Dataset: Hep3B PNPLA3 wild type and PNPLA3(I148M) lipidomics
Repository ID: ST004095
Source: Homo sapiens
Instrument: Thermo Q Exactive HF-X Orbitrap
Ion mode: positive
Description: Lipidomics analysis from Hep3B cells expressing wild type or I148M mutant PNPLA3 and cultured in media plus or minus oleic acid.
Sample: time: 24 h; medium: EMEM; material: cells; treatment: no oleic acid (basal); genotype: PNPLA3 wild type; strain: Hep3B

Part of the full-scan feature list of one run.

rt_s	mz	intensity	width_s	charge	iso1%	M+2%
1234	566.522	2.0e6	5	-	-	-
1234	867.784	1.7e6	5	-	-	-
1234	352.246	1.1e6	6	-	-	-
1234	504.040	6.7e5	5	-	-	-
1234	1002.849	4.0e6	5	1	69	-
1234	983.804	4.0e6	4	1	93	25
1234	1773.577	2.6e6	14	1	54	-
1234	687.631	2.1e6	24	-	-	-
1234	615.534	1.6e6	6	-	-	-
1234	419.315	1.4e6	7	-	-	-
1234	929.758	1.3e6	4	-	-	-
1234	919.770	1.2e6	5	-	-	-
1234	1809.584	1.0e6	5	-	-	-
1234	680.480	9.2e5	6	-	-	-
1234	537.536	7.9e5	6	-	-	-
1235	1006.864	2.9e6	6	1	29	-
1235	718.646	2.3e6	22	-	-	-
1235	679.566	2.3e6	5	1	52	-
1235	1797.583	2.1e6	10	1	126	81
1235	944.828	1.7e6	4	-	-	-
1235	909.730	1.2e6	5	-	-	-
1235	759.672	1.1e6	5	-	-	-
1235	540.447	9.9e5	5	-	-	-
1235	565.565	9.3e5	5	-	-	-
1235	313.143	8.7e5	5	-	-	-
1236	745.656	5.5e6	23	-	-	-
1236	973.762	5.4e6	5	1	77	30
1236	1008.857	4.6e6	5	1	56	20
1236	935.806	2.5e6	5	1	55	-
1236	684.612	1.9e6	24	-	-	-
1236	944.291	1.9e6	4	-	-	-
1236	994.879	1.7e6	4	-	-	-
1236	961.491	1.7e6	4	-	-	-
1236	1823.599	1.3e6	5	1	140	-
1236	945.280	1.3e6	4	-	-	-
1236	234.097	9.5e5	5	-	-	-
1237	723.601	3.7e6	23	1	52	-
1237	653.550	3.5e6	5	1	56	-
1237	1861.617	2.2e6	4	1	112	-
1237	683.657	1.9e6	20	-	-	-
1237	482.405	1.7e6	19	-	-	-
1237	630.618	9.6e5	4	-	-	-
1238	1004.863	4.9e6	5	1	95	-
1238	947.745	3.5e6	4	-	-	-
1238	856.743	3.2e6	4	-	-	-
1238	1837.612	1.9e6	5	1	125	62
1238	512.416	1.2e6	17	-	-	-
1238	746.563	1.0e6	5	-	-	-
1239	1411.201	5.6e6	4	-	-	-
1239	966.849	1.5e6	8	-	-	-
1240	958.841	7.2e6	4	-	-	-
1240	1811.600	5.8e6	4	1	119	99
1240	910.796	4.6e6	5	-	-	-
1241	1785.587	5.7e6	5	1	85	-
1241	1767.540	4.9e6	4	-	-	-
1241	1573.386	4.4e6	3	-	-	-
1241	894.936	3.9e6	4	-	-	-
1241	631.565	3.3e6	5	-	-	-
1241	699.603	2.9e6	22	-	-	-
1241	895.927	2.9e6	4	-	-	-
1241	898.731	2.6e6	4	-	-	-
1241	911.817	2.5e6	3	-	-	-
1241	225.706	2.4e6	4	-	-	-
1241	225.700	2.4e6	4	-	-	-
1241	225.951	1.7e6	3	-	-	-
1242	1741.522	7.1e6	4	1	62	-
1242	932.825	6.9e6	5	1	63	-
1242	885.458	7.1e6	5	-	-	-
1242	214.345	6.1e6	12	-	-	-
1242	859.772	5.6e6	4	-	-	-
1242	917.830	5.1e6	6	1	77	-
1242	219.196	4.9e6	6	-	-	-
1242	219.202	4.4e6	6	-	-	-
1242	1759.570	3.0e6	4	1	130	-
1242	219.447	2.9e6	5	-	-	-
1242	219.453	2.6e6	4	-	-	-
1243	1715.513	4.8e6	5	-	-	-
1244	214.341	5.4e6	6	-	-	-
1245	212.692	4.3e6	6	-	-	-
1245	212.943	2.9e6	5	-	-	-
1245	871.715	2.8e6	9	-	-	-
1245	833.761	2.6e6	5	-	-	-
1245	212.949	2.4e6	7	-	-	-
1246	906.812	6.1e6	8	1	75	-
1246	859.105	5.3e6	5	-	-	-
1246	844.566	4.5e6	5	-	-	-
1246	606.553	4.4e6	8	-	-	-
1246	212.698	3.9e6	5	-	-	-
1247	1689.495	6.0e6	5	1	80	-
1247	214.348	3.3e6	12	-	-	-
1248	1662.477	5.6e6	5	1	119	100
1248	206.194	2.6e6	6	-	-	-
1248	302.792	2.5e6	15	-	-	-
1249	580.537	6.6e6	5	-	-	-
1249	817.886	5.3e6	4	-	-	-
1249	818.879	3.2e6	5	-	-	-
1249	832.754	2.9e6	4	-	-	-
1250	1636.457	5.3e6	4	-	-	-
1250	845.700	3.1e6	7	1	78	-
1250	601.518	2.2e6	5	-	-	-
1250	629.550	2.2e6	7	-	-	-
1250	979.853	1.9e6	6	-	-	-
1251	880.797	5.7e6	5	-	-	-
1251	1787.599	2.2e6	5	1	100	-
1252	1671.538	6.8e6	6	1	101	69
1252	966.848	6.4e6	5	1	70	-
1252	1697.554	6.1e6	12	1	123	68
1252	575.503	5.4e6	6	1	33	-
1252	876.901	3.4e6	4	-	-	-
1252	958.843	1.5e6	4	-	-	-
1252	1723.569	6.5e6	7	1	142	80
1252	926.817	5.6e6	5	1	85	-
1252	907.771	5.1e6	6	1	65	-
1252	888.801	4.2e6	6	1	64	-
1252	932.824	3.2e6	5	-	-	-
1252	898.733	2.3e6	4	-	-	-
1252	1702.510	1.2e6	6	-	-	-
1252	600.468	1.1e6	15	-	-	-
1253	940.831	7.3e6	6	1	66	-
1253	704.630	1.6e6	18	-	-	-
1253	924.748	1.1e6	6	-	-	-
1254	1749.584	4.2e6	6	1	119	79
1254	419.315	1.7e6	6	-	-	-
1254	972.857	1.4e6	5	-	-	-
1254	895.815	1.4e6	4	-	-	-
1254	1647.530	1.2e6	5	-	-	-
1254	512.415	1.1e6	8	-	-	-
1254	1804.627	1.0e6	5	-	-	-
1254	452.394	8.2e5	13	-	-	-
1255	690.618	7.3e6	4	1	43	-
1255	862.785	6.2e6	5	1	71	-
1255	921.786	5.8e6	5	1	54	23
1255	843.740	4.5e6	5	-	-	-
1255	1364.205	3.8e6	4	-	-	-
1255	1801.619	2.0e6	7	1	146	102
1255	959.802	1.4e6	4	-	-	-
1255	938.762	1.4e6	4	-	-	-
1255	945.856	1.2e6	4	-	-	-
1255	290.269	9.6e5	12	-	-	-
1256	1789.614	4.3e6	5	1	125	94
1256	898.637	3.7e6	5	1	60	-
1256	883.097	3.4e6	5	-	-	-
1256	933.787	2.8e6	6	1	56	-
1256	1775.602	2.7e6	8	1	145	96
1256	884.090	2.2e6	5	-	-	-
1256	1004.865	1.7e6	5	1	96	-
1256	1565.410	1.6e6	8	-	-	-
1256	1827.632	1.6e6	11	1	114	86
1256	759.672	1.3e6	14	-	-	-
1256	703.654	9.4e5	11	-	-	-
1256	680.481	9.0e5	13	-	-	-
1257	946.841	6.9e6	5	1	72	23
1257	911.745	5.2e6	6	1	87	29
1257	891.717	3.8e6	5	-	-	-
1257	665.598	3.8e6	57	-	-	-
1257	891.923	3.7e6	4	-	-	-
1257	836.769	2.7e6	5	-	-	-
1257	1769.558	2.4e6	4	-	-	-
1257	684.611	2.1e6	19	-	-	-
1257	222.700	1.5e6	6	-	-	-
1257	222.706	1.2e6	6	-	-	-
1257	628.499	8.7e5	16	-	-	-
1258	914.817	3.7e6	5	1	56	-
1258	700.606	1.4e6	19	-	-	-
1258	1538.390	1.3e6	11	-	-	-
1258	664.457	1.2e6	17	-	-	-
1258	282.279	1.1e6	16	-	-	-
1258	701.654	1.1e6	6	-	-	-
1258	644.494	1.1e6	16	-	-	-
1258	584.473	1.0e6	18	-	-	-
1259	978.848	3.0e6	10	1	76	-
1259	589.519	3.0e6	5	1	41	-
1259	1742.535	2.7e6	4	1	126	87
1259	848.771	8.9e5	15	-	-	-
1259	663.639	8.8e5	15	-	-	-
1259	352.246	7.9e5	12	-	-	-
1260	1716.518	4.5e6	4	1	77	51
1260	865.705	4.0e6	5	-	-	-
1260	967.879	2.3e6	50	-	-	-
1260	1564.406	2.0e6	9	-	-	-
1260	216.202	1.4e6	4	-	-	-
1260	216.447	1.1e6	5	-	-	-
1260	688.520	1.0e6	4	-	-	-
1260	701.583	1.0e6	10	-	-	-
1260	216.453	9.1e5	5	-	-	-
1260	563.503	5.7e6	5	1	48	-
1260	872.275	3.1e6	4	-	-	-
1260	216.196	1.8e6	6	-	-	-
1260	313.321	1.6e6	24	-	-	-
1260	976.925	1.3e6	6	1	75	-
1260	849.775	1.0e6	6	-	-	-
1260	1000.899	9.9e5	8	-	-	-
1260	639.582	8.9e5	12	-	-	-
1260	313.143	5.6e5	9	-	-	-
1261	857.418	3.1e6	7	-	-	-
1261	1690.508	2.5e6	3	1	110	62
1261	209.698	8.0e5	4	-	-	-
1262	1659.538	6.9e6	4	1	112	82
1262	894.810	5.8e6	4	1	57	24
1262	718.645	2.5e6	21	-	-	-
